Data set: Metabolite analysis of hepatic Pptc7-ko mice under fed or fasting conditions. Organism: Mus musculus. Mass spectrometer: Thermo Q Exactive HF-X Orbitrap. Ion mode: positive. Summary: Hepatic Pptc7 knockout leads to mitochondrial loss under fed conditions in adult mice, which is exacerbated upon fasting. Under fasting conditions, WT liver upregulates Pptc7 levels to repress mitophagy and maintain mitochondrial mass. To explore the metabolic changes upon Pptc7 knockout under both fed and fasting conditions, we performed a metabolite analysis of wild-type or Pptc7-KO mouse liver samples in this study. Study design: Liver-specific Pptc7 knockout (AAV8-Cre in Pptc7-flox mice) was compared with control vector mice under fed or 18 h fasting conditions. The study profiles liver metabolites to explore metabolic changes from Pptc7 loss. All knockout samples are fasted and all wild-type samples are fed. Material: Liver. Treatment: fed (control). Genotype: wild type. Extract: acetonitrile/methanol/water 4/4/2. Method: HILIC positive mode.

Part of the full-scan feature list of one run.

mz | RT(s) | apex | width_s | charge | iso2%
120.0112 | 1124 | 3.6e5 | 457 | - | -
139.0574 | 1134 | 3.4e5 | 8 | - | -
139.0575 | 1141 | 3.6e5 | 10 | - | -
139.0574 | 1149 | 3.4e5 | 5 | - | -
72.0814 | 1162 | 5.8e5 | 533 | - | -
357.2489 | 1164 | 7.1e5 | 27 | 1 | -
179.1281 | 1164 | 5.0e5 | 27 | 2 | -
161.1282 | 1165 | 1.3e6 | 14 | 1 | -
144.1017 | 1166 | 7.0e5 | 25 | 1 | -
165.0506 | 1179 | 1.8e6 | 322 | - | -
139.0574 | 1192 | 3.5e5 | 9 | - | -
120.0476 | 1192 | 2.4e6 | 431 | - | -
139.0575 | 1202 | 3.4e5 | 6 | - | -
175.1438 | 1203 | 6.9e5 | 21 | 1 | -
216.0350 | 1215 | 4.3e5 | 318 | - | -
139.0575 | 1216 | 3.7e5 | 29 | - | -
104.9926 | 1220 | 4.4e6 | 302 | - | -
120.9663 | 1220 | 4.6e5 | 94 | - | -
202.9689 | 1220 | 7.2e5 | 79 | 1 | 7
284.9719 | 1220 | 5.8e5 | 15 | - | -
74.0970 | 1229 | 3.6e6 | 518 | - | -
130.0862 | 1235 | 3.7e5 | 35 | - | -
139.0575 | 1235 | 3.8e5 | 9 | - | -
352.9083 | 1239 | 9.4e5 | 97 | - | -
123.0553 | 1244 | 3.6e6 | 158 | 1 | -
104.1073 | 1244 | 2.4e6 | 9 | 1 | -
118.0863 | 1244 | 1.6e6 | 92 | 1 | -
140.0679 | 1244 | 8.7e5 | 12 | 1 | -
146.0809 | 1244 | 6.5e5 | 124 | 1 | 7
136.0481 | 1244 | 6.2e5 | 11 | - | -
126.0549 | 1244 | 5.2e5 | 117 | - | -
268.1034 | 1244 | 4.4e5 | 10 | - | -
115.0867 | 1244 | 4.2e5 | 10 | - | -
137.0649 | 1244 | 3.6e5 | 11 | - | -
274.9311 | 1245 | 1.0e6 | 79 | - | -
430.8856 | 1245 | 7.8e5 | 144 | 1 | 19
508.8631 | 1245 | 4.2e5 | 236 | 1 | 25
90.0918 | 1248 | 8.0e5 | 244 | - | -
110.0602 | 1248 | 3.9e5 | 255 | - | -
96.0447 | 1254 | 6.0e5 | 233 | - | -
301.1404 | 1256 | 6.3e5 | 137 | - | -
310.2345 | 1256 | 4.4e5 | 235 | 1 | -
139.0574 | 1256 | 3.4e5 | 18 | - | -
298.1867 | 1257 | 3.4e5 | 29 | - | -
124.0869 | 1262 | 3.8e5 | 100 | - | -
173.0782 | 1267 | 5.1e5 | 424 | 1 | -
316.3203 | 1269 | 6.9e5 | 11 | 1 | -
289.2925 | 1269 | 3.5e5 | 14 | - | -
318.2996 | 1271 | 3.5e5 | 21 | 1 | -
288.2890 | 1271 | 1.9e6 | 12 | - | -
274.2734 | 1271 | 1.8e6 | 14 | - | -
128.9534 | 1271 | 4.1e5 | 41 | - | -
118.1227 | 1271 | 3.6e5 | 291 | - | -
332.3304 | 1272 | 2.2e6 | 13 | - | -
302.3047 | 1272 | 7.5e5 | 13 | 1 | -
330.3358 | 1272 | 3.9e5 | 13 | 1 | -
124.0869 | 1273 | 5.1e5 | 9 | - | -
258.2786 | 1273 | 5.2e5 | 16 | 1 | -
313.2841 | 1273 | 3.7e5 | 15 | 1 | -
256.2993 | 1274 | 7.4e5 | 12 | - | -
710.5169 | 1274 | 6.6e5 | 17 | - | -
244.2630 | 1274 | 6.5e5 | 16 | 1 | -
333.3338 | 1274 | 5.8e5 | 12 | - | -
72.0813 | 1274 | 5.6e5 | 21 | 1 | -
230.2474 | 1275 | 9.8e5 | 21 | - | -
124.0869 | 1276 | 5.8e5 | 3 | - | -
680.4790 | 1278 | 3.7e6 | 17 | 1 | 11
721.5055 | 1278 | 1.8e6 | 18 | 1 | 12
726.4607 | 1278 | 1.2e6 | 16 | 1 | 14
701.4082 | 1278 | 1.0e6 | 18 | 1 | 15
607.3899 | 1278 | 5.0e5 | 16 | 1 | -
104.9925 | 1279 | 3.2e6 | 10 | - | -
750.5208 | 1279 | 6.5e5 | 17 | - | -
106.0864 | 1279 | 4.1e5 | 27 | - | -
96.0447 | 1280 | 4.7e5 | 103 | - | -
120.0808 | 1284 | 5.4e5 | 98 | - | -
512.5030 | 1284 | 4.7e5 | 17 | 1 | -
130.1589 | 1296 | 8.3e5 | 118 | 1 | -
332.3304 | 1317 | 2.0e6 | 16 | - | -
256.2993 | 1318 | 7.2e5 | 17 | 1 | -
351.0007 | 1318 | 5.6e5 | 18 | - | -
186.9950 | 1318 | 4.1e6 | 25 | - | -
268.9979 | 1318 | 2.9e6 | 20 | 1 | -
194.0842 | 1318 | 5.7e5 | 71 | - | -
140.0679 | 1318 | 5.0e5 | 15 | - | -
104.1073 | 1322 | 2.9e6 | 14 | 1 | -
708.5102 | 1323 | 2.6e6 | 25 | 1 | 14
376.2587 | 1323 | 2.6e6 | 14 | 1 | -
460.2684 | 1323 | 1.3e6 | 19 | 1 | -
393.2850 | 1323 | 1.2e6 | 14 | 1 | -
607.3900 | 1323 | 1.0e6 | 66 | 1 | -
136.0480 | 1324 | 7.8e5 | 69 | - | -
202.9689 | 1324 | 1.3e6 | 19 | 1 | 8
86.0969 | 1324 | 8.9e5 | 12 | - | -
333.3338 | 1324 | 5.2e5 | 18 | 1 | -
414.2144 | 1324 | 5.2e5 | 64 | - | -
366.9747 | 1324 | 3.6e5 | 16 | - | -
284.9718 | 1325 | 1.4e6 | 18 | 1 | 7
453.1665 | 1325 | 1.2e6 | 65 | 1 | -
218.9428 | 1325 | 4.6e5 | 16 | - | -
